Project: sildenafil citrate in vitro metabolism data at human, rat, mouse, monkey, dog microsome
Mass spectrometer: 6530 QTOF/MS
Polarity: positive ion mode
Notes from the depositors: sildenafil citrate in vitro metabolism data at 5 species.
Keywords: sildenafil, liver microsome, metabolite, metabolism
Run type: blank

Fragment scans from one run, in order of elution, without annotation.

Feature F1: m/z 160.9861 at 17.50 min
100.9539:17
102.9494:53
104.0083:100
104.9464:55
104.9807:12
113.8509:14
119.0570:35
124.9635:33
125.1228:12
131.0691:22

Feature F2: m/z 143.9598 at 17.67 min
100.9554:100
103.9521:15
115.0590:32
136.0195:18

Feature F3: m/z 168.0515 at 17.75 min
100.9553:100
101.0056:4
101.0775:4
115.9655:10
116.9737:4
124.9649:22
129.9704:22

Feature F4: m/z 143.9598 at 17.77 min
100.9592:100
101.4741:37
104.6320:11
104.9086:11
105.4512:13
111.8147:13
118.1786:24

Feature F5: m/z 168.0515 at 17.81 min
101.5125:34
118.3285:32
126.0318:100
138.2767:27
149.1313:30
152.5127:27

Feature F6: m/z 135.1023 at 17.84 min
103.9656:12
104.9550:100
107.0656:23
110.9498:4
120.0794:10
131.8394:4

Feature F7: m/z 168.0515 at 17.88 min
101.0192:11
101.9590:8
111.9688:78
117.0224:7
122.9772:100
162.9528:12

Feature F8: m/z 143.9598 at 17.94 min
100.9534:100
104.0478:38
122.0433:8
139.1380:9

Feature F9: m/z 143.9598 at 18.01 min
100.9582:100
101.9566:18
104.9405:24
130.4812:5
132.5767:5

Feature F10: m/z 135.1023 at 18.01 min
100.1751:11
100.9642:6
104.9538:100
108.4543:15
121.0984:61
131.4645:6
133.2480:5

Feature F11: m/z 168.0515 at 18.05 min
100.9534:27
101.9424:100
115.0491:11
127.0483:23
127.0835:11
130.9966:9

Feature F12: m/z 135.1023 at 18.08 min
100.9494:33
100.9814:11
101.0086:8
101.8769:8
103.9506:17
104.9532:100
105.0317:73
106.0596:84
106.9952:13
108.0442:26
120.0777:17
121.0809:19
122.0589:85

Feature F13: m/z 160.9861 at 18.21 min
100.4712:8
100.9581:100
107.6070:6
117.0618:19
140.9297:9
144.3903:11
152.3785:6

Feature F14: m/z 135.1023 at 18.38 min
100.8509:6
100.9567:100
101.0152:8
104.9547:77
105.0083:7
106.0615:68

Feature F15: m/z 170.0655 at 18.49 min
100.9607:13
101.0443:7
105.0352:100
108.0565:7
109.8778:7
128.9326:42
133.8819:38
141.0171:8
142.9197:62

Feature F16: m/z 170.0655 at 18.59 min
100.9529:100
103.0594:10
123.9861:21
133.0243:9
140.8973:8
140.9365:11
144.9048:8
145.1653:8
160.0829:6

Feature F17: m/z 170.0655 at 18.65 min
100.9524:79
102.9680:100
107.0920:10
112.0058:10

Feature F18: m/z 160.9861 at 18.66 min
100.9558:57
101.9599:17
102.9320:82
102.9953:15
107.0468:75
114.9912:30
124.9612:100

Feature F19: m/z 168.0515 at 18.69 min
100.9536:57
102.0095:11
105.0322:12
114.9417:20
130.9512:23
134.9025:100
158.8253:8

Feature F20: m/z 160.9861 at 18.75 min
100.0817:12
100.9569:54
101.9538:36
103.9573:17
114.0356:100
115.9021:11
123.9401:11
133.1693:12
152.1269:15

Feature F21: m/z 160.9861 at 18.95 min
100.8904:26
100.9555:36
119.1519:11
123.0498:100
151.0810:10
154.0648:11

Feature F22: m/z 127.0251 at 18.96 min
108.4380:100
111.2047:63
112.8453:99
122.7780:89

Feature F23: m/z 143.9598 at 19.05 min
100.9547:100
101.7952:9
102.9364:11
103.2413:8
106.7813:16
108.4507:10
109.2741:9
114.4217:16
120.6120:10
128.0466:12
137.6332:8
140.4347:10

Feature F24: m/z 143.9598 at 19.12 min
100.9510:100
110.3719:15
117.5389:19
119.7086:11
122.2616:11
127.2956:12
134.9922:11

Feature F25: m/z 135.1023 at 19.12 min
101.9449:40
104.9535:100
106.0694:59
132.9594:52

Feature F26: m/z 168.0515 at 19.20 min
123.0759:8
126.0920:9
129.9619:26
140.1618:11
141.0568:100
141.1530:10
142.1477:9
157.1549:8

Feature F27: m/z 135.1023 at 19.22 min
104.0489:8
104.9516:16
106.0666:25
108.0425:19
121.0905:100

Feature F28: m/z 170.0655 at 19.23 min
100.9523:56
101.9662:100
134.0128:16
134.9065:50
138.1301:22
142.9303:45
151.0898:13

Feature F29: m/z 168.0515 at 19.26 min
100.9551:45
102.9569:100
103.0059:16
106.9677:27
108.9602:52
115.0538:14
134.9035:22
153.1435:9
156.1894:9
160.1041:11

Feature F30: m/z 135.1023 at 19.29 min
100.3047:10
100.9586:40
103.4825:11
103.9499:18
104.9538:100
105.2128:10
106.3810:15
118.5717:12
119.4768:19

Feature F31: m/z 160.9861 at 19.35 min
100.9574:100
118.1520:8
122.8984:8
131.1113:10
147.1364:9

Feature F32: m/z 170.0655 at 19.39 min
100.9541:100
101.0113:8
101.1245:22
102.9517:87
103.0805:10
120.0178:23
129.0731:66
130.9614:60
146.0427:17
154.1963:11
156.0864:36

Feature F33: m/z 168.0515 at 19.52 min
100.9645:21
104.9684:34
105.0312:45
121.8537:21
134.1095:23
134.8998:33
144.0753:21
161.9102:100
161.9725:27

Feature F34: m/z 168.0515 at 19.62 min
100.9501:39
101.8723:19
101.9581:100
108.9632:47
118.9851:10
122.9553:95
126.0640:10
127.1479:13
141.0618:26
143.9778:43
148.1612:10

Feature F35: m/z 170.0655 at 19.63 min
100.9568:100
102.9483:42
114.1259:7
117.9534:43
126.9564:6
129.9693:11
144.0874:7
146.1163:9

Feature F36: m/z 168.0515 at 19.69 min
102.9509:56
104.9515:100
107.1119:28
112.0090:14
134.9043:30
149.8943:12
159.1645:14

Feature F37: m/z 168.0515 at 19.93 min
100.1198:15
103.9613:100
104.0026:16
109.1126:9
114.0171:10
126.9431:10
130.9721:10
137.0416:10
141.8475:11

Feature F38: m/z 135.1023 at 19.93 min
100.9567:31
101.9339:8
104.9536:100
105.9589:30
121.0851:28

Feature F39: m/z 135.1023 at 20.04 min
104.9517:68
108.0808:95
121.0844:100
121.4629:19
122.5958:15
123.3045:9
125.7144:25
132.6018:10

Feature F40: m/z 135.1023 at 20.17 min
103.8611:5
104.9538:100
108.0858:18
108.1115:9
109.0169:21

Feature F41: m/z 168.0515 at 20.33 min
100.9570:100
106.0668:42
122.0497:10
128.0656:74
148.0792:12

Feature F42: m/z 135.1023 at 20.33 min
103.9479:7
104.9554:100
105.0364:24
118.9436:7
120.0765:24
121.0885:25

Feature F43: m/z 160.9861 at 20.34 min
100.9543:100
102.0199:17
102.9590:8
104.0047:41
105.0307:65
137.9336:8
155.8689:7

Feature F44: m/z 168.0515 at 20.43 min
102.9433:100
103.0521:36
103.5054:12
105.8776:10
108.2176:9
110.2937:8
111.5477:9
123.5723:10
124.2423:8
139.7367:10
162.7763:10
163.5059:10

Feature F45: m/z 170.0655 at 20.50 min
102.9411:100
113.9730:11
115.9009:14
121.9801:13
127.1533:14
128.9632:20
144.9331:44
146.8687:11
147.1248:15

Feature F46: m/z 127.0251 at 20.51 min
101.8935:58
103.0624:100
121.5064:65
125.4620:85

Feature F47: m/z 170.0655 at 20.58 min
102.9531:100
119.9090:10
128.0018:10
130.9588:54
148.1273:12

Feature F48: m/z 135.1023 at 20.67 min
104.9525:100
123.1606:6
131.1414:7
131.8361:7

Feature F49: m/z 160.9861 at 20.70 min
100.9549:100
103.0819:14
107.0504:34
117.9577:27
118.9955:8
126.8774:6
128.0342:9
128.9514:6
134.0670:6
146.8610:6
153.8659:7

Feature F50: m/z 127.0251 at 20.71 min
104.1948:18
112.4077:22
122.0954:100

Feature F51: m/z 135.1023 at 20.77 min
104.9550:72
105.4186:17
105.6812:55
117.1177:19
120.0813:100
120.2697:18

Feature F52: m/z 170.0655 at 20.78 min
100.9543:47
104.9395:100
104.9723:19
105.1134:15
132.8697:29
133.0389:15

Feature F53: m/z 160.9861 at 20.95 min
100.9539:100
104.9243:38
108.0626:12
117.0547:32
126.9361:8
128.0323:18
131.0783:48
149.9147:15

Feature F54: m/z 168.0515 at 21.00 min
100.9527:26
105.0300:100
109.1007:10
119.0433:46
122.1090:13
162.8466:9

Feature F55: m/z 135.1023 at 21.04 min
101.9566:28
102.9367:13
104.9527:100
106.0674:20
115.8650:7

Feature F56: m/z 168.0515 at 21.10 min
100.9483:100
101.0717:13
108.0534:52
108.1120:16
120.0348:13
132.1079:12
145.9019:14

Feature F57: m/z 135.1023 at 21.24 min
100.9552:14
101.9554:21
104.9539:100
105.9567:26
106.0617:19
107.9201:5
108.0848:8

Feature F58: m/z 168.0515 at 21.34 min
100.9564:33
107.0504:39
111.9420:100
133.0438:11
133.8638:10
140.9215:11
152.9301:11

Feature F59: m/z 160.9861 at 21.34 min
100.9587:100
108.5691:6
116.6005:6
131.3261:6
142.2986:6
148.2299:7

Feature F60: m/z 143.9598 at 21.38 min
100.9602:100
101.0815:6
102.9540:13
110.8890:6
119.9748:8
131.0966:6

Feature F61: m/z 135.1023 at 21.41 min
100.9573:32
102.9574:35
103.0537:54
103.9475:31
104.9508:99
105.9526:100
119.0588:18
120.0793:58
120.1259:9
131.0775:12

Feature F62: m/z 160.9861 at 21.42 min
100.9565:100
101.0753:4
104.0512:46
124.9627:9
142.0871:5
154.8125:4

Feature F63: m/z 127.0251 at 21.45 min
100.9567:24
102.0449:30
103.0534:11
120.9143:14
120.9693:100
121.1092:11
123.0305:12

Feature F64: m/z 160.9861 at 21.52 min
100.9563:100
101.9397:7
102.9390:71
105.0682:21
118.9831:6
124.9651:70
126.0020:7
132.1472:6

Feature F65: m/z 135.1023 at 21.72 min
100.9499:8
104.9533:100
106.0704:12
118.9396:8

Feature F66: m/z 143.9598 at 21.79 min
100.1387:10
100.9582:100
103.0421:74
112.9609:10
128.0446:38
135.0850:9

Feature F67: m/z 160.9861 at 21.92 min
100.9535:100
102.9565:5
103.0118:13
104.9622:7
115.0020:5
117.0688:9
118.0614:82
120.1348:10

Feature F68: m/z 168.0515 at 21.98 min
100.9565:66
101.9575:87
103.0624:100
103.9288:9
115.0561:19
116.1152:10
126.9563:24
148.1683:14

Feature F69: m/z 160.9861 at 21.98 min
100.9575:100
101.0855:10
101.9547:95
102.9499:28
118.0564:21

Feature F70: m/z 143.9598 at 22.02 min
100.0872:100
100.9635:64
102.9182:63
106.1147:74

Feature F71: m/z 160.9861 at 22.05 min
100.0753:87
100.9565:100
102.1016:20
102.9405:65
103.0415:51
106.0614:62
120.9538:35
130.0638:26
152.9250:22

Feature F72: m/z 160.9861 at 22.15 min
100.9550:100
101.9351:22
102.9317:16
103.0441:44
117.0603:35
119.0623:19
120.0804:37
120.1158:11
121.1124:13
125.8710:13
128.9567:23
140.9120:9
150.9263:7

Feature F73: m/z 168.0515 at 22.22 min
112.9665:100
129.0021:9
152.8438:9
164.9218:16

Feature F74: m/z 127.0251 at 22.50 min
100.9581:100
116.6407:10
123.6648:11
